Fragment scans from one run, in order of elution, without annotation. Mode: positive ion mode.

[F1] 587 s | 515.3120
95.0870:39 118.1203:53 121.0999:52 123.0105:48 145.1015:34 157.1079:100 167.0239:62 187.0338:44 229.1191:59 233.0697:37 244.1371:50 258.2464:33 283.2721:50 299.0629:39 321.2943:53 331.1789:48 337.9054:37 372.9328:33 390.9580:39 425.2656:44 469.3144:88 480.3171:36 489.8122:34 494.3579:53 509.3344:39 512.2700:47 512.5098:59 513.3454:66

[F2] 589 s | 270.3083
99.1189:69 146.0626:81 148.0573:47 181.1385:81 205.1539:69 229.2740:78 243.2526:81 246.9556:58 247.8857:100

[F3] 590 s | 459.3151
156.9982:7 166.0883:12 174.0694:10 225.1280:6 233.2636:13 239.1107:8 273.1519:6 281.1435:10 283.2550:7 289.1530:9 315.1842:9 321.1303:8 329.3068:8 339.2158:11 341.1895:9 353.2216:8 365.1351:8 383.1355:8 391.3023:6 415.7933:6 420.0867:8 449.0984:6 456.2798:8 457.1624:7 457.2264:10 457.2858:37 457.3448:77 459.3113:100

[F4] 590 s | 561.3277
89.0590:10 94.0385:5 124.0826:13 124.9345:4 131.0356:6 131.0910:7 139.1106:6 165.0746:5 174.9467:4 191.0433:6 282.2734:8 310.3147:6 311.2898:4 323.0517:4 325.2468:4 361.0323:4 365.0984:5 491.3214:5 515.3107:11 516.2976:4 546.5269:6 558.4161:4 558.5468:4 559.3113:7 559.3829:80 559.4769:12 559.5255:8 561.3232:100

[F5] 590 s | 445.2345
85.1005:5 99.9851:2 103.0402:4 111.1105:4 144.0789:5 149.0256:4 208.9560:4 240.2302:3 249.0405:2 263.0822:5 341.1764:3 341.2346:3 344.1419:2 399.2323:5 401.2397:3 415.1175:3 442.3768:5 442.9778:3 443.2470:5 443.3038:19 443.3382:28 445.2407:100

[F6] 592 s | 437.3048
98.9846:100 116.9949:4 437.3028:16

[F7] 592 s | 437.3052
98.9843:100 116.9949:6 321.1400:3 435.2157:5 437.3018:13

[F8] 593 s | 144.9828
102.9738:5 103.9618:5 121.9428:3 121.9664:100 131.9626:23 144.9799:50

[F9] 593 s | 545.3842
112.0737:40 161.0606:35 161.1252:33 217.0111:36 219.9289:31 228.9779:56 233.0662:32 277.1017:100 307.6961:36 311.2960:64 315.1973:40 321.0539:41 333.2747:52 336.9562:49 337.2064:39 340.1181:32 365.1473:33 396.2584:35 413.3882:57 479.3149:36 501.5071:40 514.8860:33 543.1844:32 543.2708:37 543.3708:35 543.4078:51 543.4589:37 543.8756:35

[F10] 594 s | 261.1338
84.0803:3 153.0399:2 164.1053:2 189.0937:2 191.0297:3 193.1250:2 199.8463:2 207.0899:2 209.0666:2 216.8373:4 218.8667:2 224.8799:2 234.0810:3 235.0890:9 235.8407:2 236.0771:3 261.1319:100

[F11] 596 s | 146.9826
118.9654:6 122.9596:5 123.9647:100 128.0190:7 130.0112:8 133.9601:10 146.9817:62

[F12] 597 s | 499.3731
87.0458:19 99.0423:7 115.0741:7 133.0238:16 133.1042:10 161.0224:8 171.0164:8 219.2116:7 225.0956:14 232.1351:7 239.1149:11 295.2233:7 393.3109:10 399.2454:26 411.2781:8 427.0826:11 438.2397:9 439.2426:9 439.3513:7 439.9896:7 457.2688:13 458.3393:9 476.4068:24 481.1444:8 485.2954:7 497.2391:17 497.3885:9 499.3744:100

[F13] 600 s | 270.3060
82.9428:92 189.1137:84 228.8858:100 231.1232:92 255.0869:88 265.9069:100

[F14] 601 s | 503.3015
104.9952:22 213.0874:28 233.1741:23 239.1138:20 251.0507:20 283.2612:21 293.1848:19 307.2201:34 365.1435:25 378.7436:31 378.9717:22 380.0655:24 400.2522:25 421.2377:40 430.9300:25 437.1962:19 457.2824:57 472.9110:21 478.3247:23 484.3766:24 500.2811:24 500.3855:33 500.4807:36 500.9050:18 501.2306:31 501.3439:65 501.3789:100 501.5287:32

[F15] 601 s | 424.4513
136.9292:6 146.9794:6 157.1299:9 184.8878:3 200.1997:4 201.2083:7 211.1466:6 256.2703:5 288.9221:4 308.1546:4 355.2135:5 363.1957:7 365.1051:5 378.3326:6 387.3280:5 405.3199:5 407.2944:4 409.2898:7 413.1485:4 413.8232:3 418.4798:4 420.8358:6 421.0270:3 421.2205:6 422.2376:38 422.7701:4 424.4469:100

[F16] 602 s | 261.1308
107.9683:2 116.0468:3 132.1001:2 134.0963:2 138.1033:2 159.0341:3 159.0743:2 180.0819:3 219.1215:3 259.0926:4 261.1299:100

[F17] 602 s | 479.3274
85.1030:12 98.9833:19 116.9940:7 139.0045:6 142.9350:6 162.9478:6 165.0881:6 173.0090:5 187.0221:6 188.9703:8 211.1253:8 261.2201:5 266.1685:6 267.1742:5 299.1606:9 368.9463:7 413.1648:7 414.2879:5 420.2292:9 431.2716:5 435.3573:10 457.9745:6 476.3194:4 477.2230:8 477.2786:8 477.3909:5 479.3250:100

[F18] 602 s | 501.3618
87.0440:12 101.0977:7 104.9908:13 106.0882:6 159.1555:9 165.0848:6 175.1353:10 246.1651:7 249.2623:7 254.9978:8 261.1678:7 316.9942:7 321.7016:6 358.2052:10 359.7269:7 399.2309:7 453.1985:12 457.2812:18 457.3366:18 458.2682:7 458.8392:6 462.3773:7 471.3806:12 481.2357:9 489.2945:6 499.2730:11 499.3723:64 501.3644:100

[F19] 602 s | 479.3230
88.0461:5 89.0572:6 98.9836:25 115.0748:7 133.9748:9 134.0921:6 137.0089:5 139.0726:5 175.1374:7 217.0993:4 267.1686:6 293.1973:6 298.1373:6 311.1398:5 321.0921:5 368.3884:5 381.3302:4 393.2056:6 417.2736:5 436.3442:7 436.3731:6 455.2061:5 459.2773:4 476.3033:5 477.1795:4 477.2392:4 477.3142:7 479.3238:100

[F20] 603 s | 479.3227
90.9813:5 98.0692:5 98.9836:20 116.9936:9 124.9365:14 142.9526:6 158.9809:6 170.0466:5 171.0781:4 193.0794:7 289.0310:5 311.1385:12 338.9345:5 343.1362:5 344.9522:6 367.1588:5 381.3214:5 395.0380:5 403.1318:5 435.3528:8 436.3637:5 440.9804:6 459.2806:9 464.2857:7 465.3757:5 476.2930:5 477.2748:8 479.3239:100

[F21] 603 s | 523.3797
120.0435:12 139.0526:13 140.0677:9 148.9815:12 167.0389:8 172.1121:12 190.8956:10 207.0495:14 229.9815:15 230.0651:14 233.0700:10 327.2160:14 328.2789:9 329.2084:12 336.2621:9 366.6707:9 380.2811:15 381.2362:21 398.1060:11 434.2411:9 480.3314:21 480.3684:14 490.9088:10 492.3230:17 503.3116:14 520.3431:13 521.3208:23 523.3758:100

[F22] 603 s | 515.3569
174.0596:4 214.2516:5 232.7339:5 243.1601:6 283.2605:5 294.1308:5 307.1165:5 311.2950:7 329.1987:11 346.2135:7 365.0968:5 438.1355:5 441.2826:7 446.2766:5 468.3840:7 471.3481:5 471.3808:6 476.9887:5 485.3928:7 489.7872:5 495.5172:5 512.3514:4 512.4006:5 512.4387:7 512.5027:11 513.4485:5 513.5216:5 515.3591:100

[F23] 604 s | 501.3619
87.0422:35 88.0467:11 104.9994:9 173.0061:13 203.0573:13 207.0560:11 277.0944:26 295.1575:9 312.2934:13 315.2006:13 347.1319:10 399.2321:10 405.1154:9 427.3049:9 433.1304:12 457.2776:21 457.3412:20 458.2791:33 481.2288:11 484.2093:8 498.2474:10 498.2853:9 498.3283:10 498.4832:10 499.2080:9 499.3048:13 499.3721:64 501.3671:100

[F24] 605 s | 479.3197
98.9849:20 124.9388:19 151.0350:9 162.0363:8 170.0775:7 173.1152:5 174.0822:7 219.1367:6 244.9800:8 259.0982:7 268.8173:9 275.0817:4 283.1754:5 288.9802:7 295.2023:7 309.2832:6 311.1364:14 324.1384:4 325.0713:4 454.0300:7 459.2729:14 465.3839:4 476.2555:10 477.0132:6 477.3128:15 477.4256:5 477.4893:5 479.3227:100

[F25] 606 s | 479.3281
98.9841:17 133.0809:6 135.1130:6 156.0198:8 227.2058:4 242.9256:6 272.9814:3 278.1901:4 312.1410:7 337.9857:4 344.1234:6 351.1516:9 361.1661:5 417.2063:5 420.0074:9 429.3373:5 434.1121:5 435.3542:5 449.1973:4 456.0099:5 459.2742:13 465.3781:4 476.2864:6 477.2905:5 479.3266:100

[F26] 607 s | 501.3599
87.0446:48 101.0673:20 133.0236:23 184.8870:16 185.1340:15 189.0385:15 203.1214:16 207.0560:22 251.0659:11 257.1926:10 277.0980:31 283.2626:17 293.1891:25 311.2962:12 321.1182:11 348.8810:19 389.9115:11 409.1808:20 431.0268:12 435.2118:10 437.2074:16 453.2016:10 457.2776:13 458.3391:22 476.8817:16 499.2442:17 499.4093:13 501.3651:100

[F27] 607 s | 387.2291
95.0890:25 177.1073:20 290.8456:14 324.3203:15 328.0028:23 341.2033:41 343.1742:22 346.9832:20 367.7314:17 371.2297:12 385.1920:50 385.2597:100 385.4241:20

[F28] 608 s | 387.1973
80.9464:4 90.9811:2 205.1918:4 215.0091:3 216.1064:2 220.9332:3 233.1122:3 252.9030:3 278.9977:2 313.1641:3 340.3556:2 341.1933:10 342.2103:4 367.3134:4 370.2415:2 371.2275:12 385.2262:11 385.2614:30 385.3307:3 387.1957:100

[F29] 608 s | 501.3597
153.0594:12 199.0735:11 207.0562:9 219.2054:8 233.0483:13 233.0721:12 251.0776:9 283.2614:15 297.1687:14 312.2816:8 315.1977:9 315.7004:13 328.2069:11 337.2137:9 351.2399:9 365.1714:9 366.1051:8 391.0613:11 399.2337:15 406.1629:10 438.1294:10 457.2774:23 457.3457:15 465.0879:10 468.3942:11 498.7911:18 499.4200:13 501.3656:100

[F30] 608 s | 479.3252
98.9842:8 113.0587:3 124.9360:3 125.0174:5 139.0737:4 161.0212:4 174.0103:4 226.9549:3 235.2130:4 267.1776:3 270.3117:3 300.0931:5 312.0697:3 321.1377:3 322.1631:3 353.1623:3 377.2086:4 389.2003:3 421.2225:5 434.2661:4 437.0035:4 453.9611:3 455.2624:5 461.4093:4 476.3219:7 476.4035:3 477.2739:4 479.3246:100

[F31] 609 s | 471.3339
101.0576:7 107.9682:5 148.1005:6 168.0214:4 177.1040:6 216.9236:6 224.9968:5 238.1687:5 290.9611:6 298.8166:4 301.1211:4 311.2874:4 312.3092:6 339.7986:5 422.7595:5 427.2735:4 431.0093:7 468.2664:7 468.3450:4 469.2051:6 469.2593:4 469.3584:8 471.3294:100

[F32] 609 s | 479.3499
85.1001:38 87.0453:24 89.0628:37 98.9858:100 124.9378:40 141.0495:27 172.9798:25 181.0166:26 213.1422:30 216.1644:43 240.8414:26 307.1565:25 311.1375:88 312.1378:37 315.7141:58 333.1259:26 338.2057:39 341.2518:30 359.2198:39 418.9025:25 435.3551:51 437.3626:29 454.4442:29 460.2807:27 476.7088:27 477.1850:32 477.2457:45 477.2928:46

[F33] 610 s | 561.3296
125.0936:3 161.1323:3 190.9025:4 235.0538:3 241.1029:4 254.2345:5 301.1411:4 307.1492:3 373.2529:3 378.0973:4 479.3237:12 505.2566:4 515.2686:3 515.3206:5 518.3241:3 523.6041:4 524.1844:3 531.3599:3 542.0894:4 542.3226:5 546.5140:3 559.2923:5 559.3818:89 559.5137:33 561.3260:100

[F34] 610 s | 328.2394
99.0845:29 109.1023:61 158.9699:40 237.0588:31 261.1272:25 283.1508:69 284.0523:36 284.1608:44 319.1853:35 326.2131:25 326.3773:100

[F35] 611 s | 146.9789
80.9335:5 86.0611:7 119.9754:5 121.9652:4 123.9644:100 124.9727:4 130.0856:6 133.9616:23 134.9648:4 146.9802:75

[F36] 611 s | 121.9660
108.0268:9 114.9674:9 121.9655:100

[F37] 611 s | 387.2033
90.9743:6 231.1978:7 243.1213:5 247.2605:6 248.9773:7 325.3190:6 338.3437:9 341.1952:47 359.2032:6 369.2454:6 371.2189:15 372.2367:6 385.2546:76 385.3043:23 387.1980:100

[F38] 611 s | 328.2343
90.9773:56 135.1166:26 136.0988:23 185.0810:23 193.1552:12 209.0545:24 259.1266:17 264.8867:27 283.1437:13 286.3045:23 310.3112:20 326.3791:100

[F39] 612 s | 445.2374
100.1088:12 101.0955:13 133.1027:15 140.0792:14 199.0723:16 226.1148:13 277.0077:14 296.2076:10 296.3322:10 299.1645:12 341.1951:10 359.2206:12 374.9886:9 375.1453:14 397.2565:10 399.2327:45 400.2391:17 439.8251:12 443.2983:59 443.3375:100

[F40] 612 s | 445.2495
115.0762:13 142.9415:12 145.0997:13 173.1069:12 223.0944:17 258.8953:15 275.0588:12 299.1584:17 301.1288:11 331.1595:15 336.0401:16 353.2321:11 363.1158:13 366.9443:14 399.2358:55 400.2400:14 426.3237:13 442.4279:14 443.2294:16 443.3017:100 443.3308:76

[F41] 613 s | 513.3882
89.0607:12 147.0408:27 168.8873:13 215.1492:12 216.9260:14 217.9299:16 218.1579:18 226.9440:15 251.0776:12 256.2683:12 257.2379:14 258.2092:13 343.1413:16 376.0986:13 397.0012:13 439.2448:11 446.2289:11 447.2807:16 449.3820:11 455.3515:18 459.0996:18 469.3454:12 494.4906:19 499.3080:13 500.3621:17 511.2653:18 511.3989:31 513.3896:100

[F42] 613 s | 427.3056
90.9761:4 115.0782:5 118.0834:4 124.9190:4 149.1305:6 167.0672:5 167.9313:4 206.8785:4 226.9526:4 303.0614:4 311.2900:6 335.2593:6 349.2749:4 424.4931:6 425.1824:5 425.2134:4 425.4416:3 427.3050:100

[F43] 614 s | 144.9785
121.9656:100 131.9620:25 144.9797:24

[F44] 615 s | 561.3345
83.0854:4 87.0418:5 125.0866:3 243.9098:4 254.2823:3 279.2354:4 282.2767:3 301.1611:4 310.3199:4 323.0337:4 337.2284:3 353.2249:5 395.9597:3 406.1182:3 432.9845:3 457.2719:5 458.1892:3 469.3154:4 515.3233:7 517.4142:3 527.3023:4 533.2772:3 536.3630:4 557.4335:4 558.3093:5 559.1314:5 559.3809:100 559.5123:24

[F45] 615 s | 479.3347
98.9843:68 124.9374:51 156.9602:31 185.0255:35 227.2177:54 270.3162:41 305.8454:23 307.7030:42 311.1038:28 311.1378:100 311.2967:26 339.2141:34 361.1531:30 365.1101:37 381.3000:41 381.9407:27 410.2348:24 419.2501:46 476.3254:41 476.3756:26

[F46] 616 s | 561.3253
97.0984:4 168.0631:4 237.2270:4 252.2658:3 255.1572:2 277.2142:3 282.2818:4 284.2994:4 309.1902:4 355.0108:4 394.2458:3 403.3625:3 457.2852:6 460.9926:3 470.3148:4 495.2949:4 513.3744:6 515.3211:4 516.5747:4 519.3141:3 536.3568:5 557.3800:6 558.3695:8 558.9996:4 559.3826:73 559.5104:10 559.6216:5 561.3229:100

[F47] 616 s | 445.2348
189.1013:38 206.1083:32 276.8767:22 279.0844:23 299.1590:33 321.1642:40 341.1925:37 356.9188:38 386.1044:26 399.2377:58 400.2468:49 437.3438:44 442.3907:32 443.2963:100 443.3344:72

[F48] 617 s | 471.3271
87.0395:6 90.9792:5 191.0705:7 217.1942:6 238.0617:8 311.3024:4 330.1772:5 381.9839:8 393.1188:4 407.3687:7 425.2865:4 427.2613:7 468.3735:4 469.2292:6 469.2732:4 469.4804:6 471.3269:100

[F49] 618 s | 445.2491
111.0885:22 123.0827:22 163.1049:21 242.2889:18 283.1490:28 341.1987:38 342.1877:20 355.2071:23 366.4178:20 399.2336:37 402.9535:14 443.0221:25 443.1711:15 443.2947:91 443.3331:100

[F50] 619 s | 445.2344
143.0113:18 167.0532:24 206.1659:25 309.2019:21 328.1770:17 335.1232:21 341.1982:50 347.1264:25 399.1859:18 399.2295:66 400.2336:15 402.3431:17 429.3284:15 442.2816:25 443.2903:97 443.3308:100

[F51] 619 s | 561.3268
89.0596:3 185.1370:4 279.1318:4 324.9006:4 353.9962:3 391.0154:3 457.2823:10 461.2938:5 469.2999:6 495.2481:3 513.8712:4 515.3203:12 558.6139:4 559.2037:4 559.3803:100 559.5188:24 561.3260:98

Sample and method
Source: Homo sapiens
MS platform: maXis impact HD
Study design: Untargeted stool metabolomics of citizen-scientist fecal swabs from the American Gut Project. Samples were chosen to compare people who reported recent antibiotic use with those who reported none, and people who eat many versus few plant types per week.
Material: stool (fecal swab)
Method: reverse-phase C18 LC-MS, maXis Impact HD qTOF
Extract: 90% ethanol-water
Project: American Gut Phase 1 - Metabolomics
